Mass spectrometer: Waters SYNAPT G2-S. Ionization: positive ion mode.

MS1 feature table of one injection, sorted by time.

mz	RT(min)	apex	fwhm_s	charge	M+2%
365.119	3.75	1.5e3	20	-	-
267.157	3.75	1.4e3	13	-	-
255.033	3.75	9.6e2	20	-	-
149.133	3.75	5.9e2	48	-	-
401.141	3.83	2.2e3	20	-	-
209.153	3.83	1.5e3	20	-	-
179.069	3.83	9.3e2	28	-	-
313.161	3.89	2.9e3	15	-	-
473.199	3.89	2.5e3	20	-	-
326.196	3.89	2.1e3	17	-	-
167.107	3.89	1.8e3	20	-	-
295.188	3.89	1.8e3	20	-	-
205.085	3.89	1.3e3	37	-	-
147.044	3.89	6.8e2	20	-	-
195.138	3.89	5.7e2	65	-	-
237.934	3.89	4.0e2	57	-	-
141.070	3.95	2.4e3	15	-	-
144.057	3.95	2.1e3	25	-	-
405.116	3.95	1.9e3	28	-	-
277.143	3.95	1.1e3	138	-	-
175.076	3.95	5.2e2	70	-	-
159.081	3.95	4.6e2	20	-	-
113.940	3.95	4.4e2	25	-	-
423.126	4.03	2.2e3	40	-	-
135.081	4.03	2.0e3	40	-	-
173.133	4.03	1.5e3	33	-	-
187.075	4.03	1.3e3	17	-	-
136.931	4.03	9.8e2	173	-	-
181.072	4.03	6.6e2	82	-	-
153.091	4.09	1.0e3	23	-	-
153.019	4.09	8.9e2	20	-	-
211.133	4.09	8.2e2	72	-	-
144.992	4.09	7.8e2	182	-	-
229.087	4.09	7.1e2	33	-	-
287.201	4.09	5.5e2	60	-	-
469.203	4.17	2.2e3	28	-	-
549.271	4.17	2.0e3	16	-	-
455.187	4.17	1.2e3	60	-	-
548.269	4.23	2.7e3	20	-	-
399.162	4.23	2.5e3	20	-	-
